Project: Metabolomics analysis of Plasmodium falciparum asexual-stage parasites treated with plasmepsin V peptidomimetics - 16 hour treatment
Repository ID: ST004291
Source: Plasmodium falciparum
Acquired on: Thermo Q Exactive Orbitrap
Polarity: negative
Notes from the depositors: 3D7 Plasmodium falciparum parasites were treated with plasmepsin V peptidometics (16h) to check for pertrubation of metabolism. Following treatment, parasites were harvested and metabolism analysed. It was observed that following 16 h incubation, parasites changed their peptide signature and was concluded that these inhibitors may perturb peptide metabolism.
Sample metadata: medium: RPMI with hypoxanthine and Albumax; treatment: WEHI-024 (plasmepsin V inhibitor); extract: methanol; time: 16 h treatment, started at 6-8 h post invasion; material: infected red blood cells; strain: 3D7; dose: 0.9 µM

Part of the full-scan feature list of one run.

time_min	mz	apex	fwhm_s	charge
8.59	100.002	6.7e4	25	-
8.61	121.030	8.4e4	5	-
8.61	122.984	8.1e4	5	-
8.61	727.780	7.8e4	15	-
8.61	122.958	7.3e4	10	-
8.61	100.998	7.2e4	5	-
8.61	932.696	5.1e4	6	-
8.62	613.299	1.3e5	18	-
8.62	188.925	1.1e5	21	-
8.62	188.916	8.1e4	10	-
8.64	780.761	1.1e5	17	-
8.64	826.731	8.9e4	29	-
8.64	377.983	8.2e4	8	-
8.64	298.190	6.8e4	9	-
8.65	866.719	1.1e5	31	-
8.65	1142.618	9.1e4	18	-
8.65	652.792	8.0e4	7	-
8.65	1089.640	7.3e4	4	-
8.65	754.421	7.1e4	12	-
8.65	239.140	7.0e4	10	-
8.65	141.982	6.6e4	5	-
8.65	719.096	6.2e4	5	-
8.65	220.147	5.7e4	5	-
8.65	164.964	5.4e4	6	-
8.65	825.063	4.9e4	4	-
8.67	188.907	9.3e4	5	-
8.67	227.202	7.1e4	7	-
8.67	91.639	6.7e4	22	-
8.67	817.401	6.6e4	8	-
8.67	122.951	6.3e4	5	-
8.67	207.139	5.5e4	6	-
8.68	295.405	1.3e5	60	-
8.68	931.695	1.1e5	26	-
8.68	249.055	8.6e4	13	-
8.68	557.842	8.0e4	6	-
8.68	580.313	7.2e4	6	-
8.68	272.018	5.3e4	10	-
8.68	206.930	4.6e4	8	-
8.70	526.832	2.2e5	110	-
8.70	694.808	8.0e4	28	-
8.70	1037.156	5.4e4	12	-
8.72	855.729	9.3e4	10	-
8.72	633.298	6.7e4	6	-
8.72	700.484	4.4e4	38	-
8.73	966.015	8.4e4	9	-
8.73	105.936	7.9e4	11	-
8.75	1120.630	7.9e4	14	-
8.75	732.428	6.5e4	10	-
8.75	157.051	5.2e4	10	-
8.76	800.773	7.7e4	14	-
8.76	524.868	5.8e4	15	-
8.76	667.423	4.5e4	21	-
8.76	872.072	4.4e4	13	-
8.78	674.799	1.3e5	28	-
8.78	1071.979	5.6e4	8	-
8.80	886.727	9.1e4	31	-
8.80	736.799	8.8e4	10	-
8.80	122.952	8.7e4	10	-
8.80	188.973	7.1e4	9	-
8.80	100.997	4.4e4	17	-
8.81	1049.984	8.2e4	6	-
8.81	919.701	6.5e4	13	-
8.83	186.972	1.2e5	86	-
8.83	495.841	9.3e4	10	-
8.83	560.818	5.2e4	5	-
8.84	758.776	1.1e5	10	-
8.84	368.884	1.1e5	21	-
8.84	833.744	9.9e4	8	-
8.84	548.826	6.1e4	17	-
8.84	220.147	5.8e4	9	-
8.84	228.977	5.3e4	10	-
8.84	221.154	5.1e4	11	-
8.86	613.299	1.3e5	5	-
8.86	188.925	9.9e4	35	-
8.86	864.739	9.9e4	8	-
8.86	116.935	9.8e4	46	-
8.86	1001.337	8.8e4	11	-
8.86	845.228	8.4e4	10	-
8.86	122.958	7.3e4	6	-
8.88	431.868	1.7e5	112	-
8.88	772.248	8.2e4	11	-
8.89	747.790	9.3e4	8	-
8.89	179.561	9.3e4	5	-
8.89	100.979	7.5e4	16	-
8.89	972.684	6.6e4	21	-
8.91	683.820	7.9e4	9	-
8.91	732.428	5.3e4	7	-
8.91	641.824	5.1e4	10	-
8.92	789.785	7.1e4	5	-
8.92	1037.658	5.4e4	22	-
8.92	820.780	5.2e4	18	-
8.92	188.967	5.2e4	7	-
8.92	984.180	5.1e4	6	-
8.92	185.112	4.9e4	29	-
8.94	705.799	8.7e4	6	-
8.94	303.909	7.4e4	15	-
8.94	829.421	5.4e4	9	-
8.96	970.689	1.3e5	120	-
8.96	686.280	1.0e5	5	-
8.96	655.291	6.7e4	8	-
8.96	878.210	6.4e4	7	-
8.96	873.676	5.1e4	13	-
8.97	381.107	9.6e4	14	-
8.97	663.807	9.1e4	17	-
8.97	233.103	7.1e4	7	-
8.97	898.712	4.1e4	19	-
8.99	110.976	6.3e4	6	-
9.00	442.863	8.2e4	23	-
9.00	547.827	5.6e4	20	-
9.02	343.072	1.5e5	15	1
9.02	822.755	9.4e4	18	-
9.02	928.715	7.1e4	15	-
9.02	171.033	6.6e4	10	-
9.02	738.115	6.5e4	7	-
9.05	789.405	1.7e5	20	-
9.07	686.280	8.8e4	7	-
9.07	1107.298	5.9e4	6	-
9.07	716.132	5.7e4	10	-
9.07	878.712	4.4e4	11	-
9.08	813.736	1.1e5	14	-
9.08	134.047	9.1e4	13	-
9.08	231.044	8.0e4	11	-
9.08	222.915	4.5e4	8	-
9.10	91.639	6.8e4	25	-
9.10	919.702	5.4e4	11	-
9.10	485.854	5.1e4	12	-
9.11	580.314	7.3e4	8	-
9.11	188.906	7.0e4	9	-
9.11	100.972	6.7e4	6	-
9.13	420.877	8.4e4	21	-
9.13	852.723	5.6e4	13	-
9.13	931.023	4.5e4	10	-
9.13	682.124	4.4e4	13	-
9.13	783.464	4.3e4	16	-
9.15	515.851	1.0e5	7	-
9.15	290.029	8.4e4	50	-
9.15	100.979	7.9e4	9	-
9.15	800.774	7.2e4	21	-
9.15	371.219	5.3e4	9	-
9.16	950.692	1.6e5	49	-
9.16	719.766	1.0e5	10	-
9.16	716.790	9.3e4	11	-
9.16	789.783	6.6e4	5	-
9.16	1049.992	6.2e4	10	-
9.18	727.779	6.2e4	11	-
9.18	228.969	5.5e4	7	-
9.18	932.693	4.6e4	27	-
9.19	101.989	1.2e5	71	-
9.19	895.370	1.0e5	7	-
9.19	736.799	9.2e4	8	-
9.19	719.097	5.9e4	7	-
9.19	599.833	5.9e4	11	-
9.19	939.702	4.4e4	5	-
9.19	103.413	4.2e4	30	-
9.21	842.767	6.6e4	4	-
9.21	984.175	6.1e4	10	-
9.21	630.836	4.5e4	6	-
9.23	886.729	9.5e4	10	-
9.23	739.262	8.1e4	15	-
9.23	648.120	7.4e4	6	-
9.23	1037.659	5.8e4	9	-
9.23	1015.675	5.3e4	11	-
9.23	853.759	5.0e4	10	-
9.23	129.092	4.4e4	6	-
9.24	100.993	7.3e4	5	-
9.24	661.451	5.6e4	7	-
9.26	301.141	1.3e5	16	-
9.26	610.825	1.2e5	27	-
9.26	537.832	1.1e5	38	-
9.26	833.746	9.9e4	6	-
9.26	811.763	7.8e4	22	-
9.26	845.731	4.3e4	10	-
9.27	724.773	5.9e4	13	-
9.27	746.756	5.1e4	14	-
9.27	221.155	4.3e4	8	-
9.29	122.983	7.3e4	17	-
9.29	738.115	5.0e4	10	-
9.29	739.433	4.8e4	16	-
9.29	168.067	4.5e4	6	-
9.30	1098.656	1.4e5	53	-
9.30	860.049	1.3e5	14	-
9.30	772.248	9.0e4	20	-
9.30	100.973	8.8e4	4	-
9.30	100.979	8.0e4	9	-
9.30	100.997	7.9e4	9	-
9.30	122.950	7.4e4	7	-
9.30	228.908	7.3e4	15	-
9.30	769.772	6.2e4	5	-
9.30	1248.583	4.6e4	15	-
9.30	557.294	4.4e4	26	-
9.32	966.016	7.5e4	5	-
9.32	898.209	5.6e4	6	-
9.32	931.191	4.3e4	13	-
9.32	560.818	4.3e4	7	-
9.32	233.155	4.3e4	25	-
9.34	601.806	1.6e5	23	-
9.34	267.066	4.8e4	13	-
9.35	289.141	1.0e5	16	-
9.35	377.983	7.2e4	22	-
9.35	732.761	4.7e4	12	-
9.37	652.815	7.2e4	10	-
9.37	122.977	7.0e4	9	-
9.38	855.730	7.6e4	7	-
9.38	705.798	7.6e4	30	-
9.38	694.809	7.2e4	10	-
9.38	1056.650	6.3e4	4	-
9.38	1116.640	6.2e4	20	-
9.40	838.060	1.2e5	6	-
9.40	813.737	8.7e4	10	-
9.40	188.954	6.6e4	24	-
9.40	972.684	5.2e4	20	-
9.40	992.690	4.9e4	7	-
9.40	984.177	4.7e4	15	-
9.40	842.766	4.6e4	7	-
9.42	643.797	1.4e5	5	-
9.42	188.911	8.6e4	12	-
9.42	979.342	6.4e4	8	-
9.43	100.975	8.4e4	9	-
9.43	122.953	7.4e4	8	-
9.43	100.979	6.9e4	13	-
9.43	228.894	6.7e4	12	-
9.43	188.972	6.5e4	10	-
9.43	100.998	6.2e4	8	-
9.43	144.957	4.7e4	6	-
9.43	820.779	4.5e4	8	-
9.43	228.975	4.5e4	12	-
9.43	1015.677	4.4e4	12	-
9.45	1003.672	1.1e5	16	-
9.45	792.245	6.8e4	13	2
9.45	633.297	6.8e4	6	2
9.45	91.639	6.7e4	19	-
9.45	641.825	5.7e4	8	-
9.45	853.757	4.6e4	15	-
9.46	754.419	5.5e4	8	-
9.46	91.022	4.4e4	6	-
9.48	686.781	6.3e4	6	-
9.49	1037.156	4.7e4	7	-
9.49	235.170	4.4e4	16	-
9.51	150.056	4.9e4	19	-
9.51	845.229	4.8e4	7	-
9.51	297.153	4.2e4	28	-
9.53	630.179	7.4e4	8	-
9.53	931.194	5.4e4	8	-
9.54	655.159	7.0e4	14	-
9.54	188.916	5.1e4	10	-
9.54	919.697	4.1e4	11	-
9.56	614.803	6.9e4	6	-
9.57	535.291	7.1e4	8	-
9.57	966.012	5.2e4	5	-
9.57	325.904	4.3e4	10	-
9.59	570.169	9.0e4	74	-
9.59	122.978	6.3e4	10	-
9.59	875.687	5.8e4	8	1
9.59	100.993	5.5e4	13	-
9.59	992.692	4.2e4	11	-
9.61	101.061	7.3e4	29	-
9.61	217.083	5.4e4	9	-
9.61	557.294	4.1e4	9	-
9.62	219.045	1.7e5	37	-
9.62	377.136	1.4e5	19	1
9.62	716.133	5.6e4	8	-
9.62	122.984	4.8e4	10	-
9.62	100.999	4.2e4	8	-
9.64	251.071	5.3e4	14	-
9.65	100.979	6.2e4	33	-
9.65	557.843	5.4e4	4	-
9.65	122.958	5.4e4	6	-
9.67	248.054	1.6e5	17	-
9.67	1089.638	7.6e4	10	-
9.67	417.975	4.5e4	6	-
9.67	204.913	4.3e4	75	-
9.67	932.695	4.2e4	9	-
9.69	654.156	1.6e5	77	-
9.69	634.180	1.0e5	63	-
9.69	1037.158	4.4e4	9	-
9.70	119.050	5.6e4	32	-
9.70	599.833	4.5e4	9	-
9.72	569.165	1.8e5	85	-
9.72	676.139	5.4e4	13	-
9.73	204.064	1.8e5	17	-
9.73	415.184	1.6e5	19	1
9.73	521.957	6.1e4	4	-
9.73	206.960	5.9e4	14	-
9.73	614.158	5.8e4	6	-
9.73	270.098	5.2e4	6	-
9.76	587.930	4.2e4	9	-
9.78	875.686	4.8e4	14	-
9.80	642.175	5.9e4	5	-
9.80	826.809	4.2e4	6	-
9.81	702.800	7.8e4	14	-
9.81	100.993	4.7e4	5	-
9.84	473.860	7.1e4	4	-
9.84	649.816	6.8e4	8	-
9.84	122.958	6.2e4	11	-
9.84	256.236	6.2e4	13	-
9.84	426.896	5.8e4	9	-
9.86	437.887	2.4e5	13	-
9.86	368.942	2.3e5	13	-
9.86	278.941	1.5e5	12	-
9.86	613.156	1.2e5	60	-
9.86	596.834	1.1e5	8	-
9.86	280.988	6.8e4	6	-
9.86	219.078	5.1e4	11	-
9.86	616.834	4.3e4	9	-
9.86	747.793	4.1e4	6	-
9.87	219.014	2.4e5	10	-
9.87	474.906	1.6e5	10	-
9.87	342.963	8.4e4	8	-
9.87	722.796	5.0e4	11	-
9.87	235.170	4.4e4	4	-
9.89	236.998	2.4e5	13	-
9.89	580.871	9.1e4	9	-
9.89	240.995	6.3e4	8	-
9.89	373.914	5.9e4	8	-
9.89	332.424	5.5e4	7	-
9.89	439.076	5.3e4	6	-
9.89	405.402	4.6e4	12	-
9.89	388.938	4.3e4	7	-
9.91	408.935	1.7e5	12	-
9.91	136.029	8.2e4	12	-
9.91	385.407	6.3e4	8	-
9.91	472.954	5.6e4	7	-
9.91	587.369	5.4e4	8	-
9.91	669.814	5.3e4	10	-
9.91	134.023	5.2e4	9	-
9.91	421.925	4.5e4	4	-
9.92	490.869	1.5e5	13	-
9.92	395.112	7.3e4	7	-
9.92	775.779	6.7e4	5	-
9.92	457.884	5.8e4	12	-
9.94	912.775	5.9e4	6	-
9.94	439.969	4.3e4	11	-
9.95	525.936	8.4e4	7	-
9.95	417.094	5.3e4	8	-
9.95	193.123	4.7e4	10	-
9.97	254.067	1.1e5	10	-
9.97	237.050	8.2e4	7	-
9.99	667.867	5.6e4	15	-
9.99	442.863	5.3e4	13	-
9.99	674.800	4.7e4	8	-
10.00	806.813	8.6e4	8	-
10.00	419.972	6.7e4	11	-
10.00	492.951	4.8e4	14	-
10.03	641.175	1.3e5	88	-
10.03	742.838	7.3e4	16	-
10.03	143.035	5.2e4	6	-
10.03	719.764	4.2e4	8	-
10.05	100.999	4.7e4	10	-
10.05	760.757	4.3e4	10	-
10.06	477.927	1.1e5	7	-
10.06	247.093	9.8e4	10	-
10.06	700.848	9.5e4	17	-
10.06	100.973	6.7e4	12	-
10.06	188.907	6.6e4	7	-
10.06	647.865	6.2e4	13	-
10.06	100.996	6.1e4	7	-
10.06	171.139	6.0e4	8	-
10.06	188.968	5.4e4	9	-
10.06	103.999	5.3e4	5	-
10.06	122.983	5.0e4	7	-
10.08	237.052	1.5e5	10	-
10.08	652.788	1.5e5	29	-
10.08	456.433	7.0e4	8	-
10.08	720.848	5.6e4	7	-
10.08	96.970	5.4e4	5	-
10.08	100.975	5.4e4	8	-
10.08	298.190	4.9e4	12	-
10.08	122.954	4.2e4	8	-
10.09	678.866	6.2e4	9	-
10.09	859.797	5.4e4	17	-
10.09	826.809	5.3e4	18	-
10.09	709.102	4.4e4	7	-
10.11	129.056	4.8e4	4	-
10.11	875.688	4.2e4	8	-
10.13	435.935	1.8e5	31	-
10.13	237.111	1.5e5	13	-
10.13	466.935	8.6e4	17	-
10.13	603.899	5.5e4	4	-
10.14	753.832	9.1e4	26	-
10.14	105.936	5.9e4	15	-
10.16	255.982	2.0e5	15	-
10.16	170.997	9.9e4	92	-
10.16	168.028	5.6e4	6	-
10.16	561.910	5.3e4	4	-
10.16	808.896	5.0e4	9	-
10.17	489.419	8.2e4	16	2
10.17	456.433	6.7e4	11	-
10.17	537.833	6.3e4	4	-
10.19	314.900	9.5e4	8	-
10.19	381.407	8.5e4	7	-
10.19	607.968	6.1e4	5	-
10.19	434.390	5.0e4	10	-
10.20	212.018	1.2e5	14	-
10.20	815.068	4.8e4	10	-
10.22	96.988	1.6e5	15	-
10.22	361.946	8.7e4	12	-
10.22	467.910	4.6e4	11	-
10.24	295.974	9.6e4	12	-
10.24	401.939	5.7e4	5	-
10.25	679.504	9.1e4	12	-
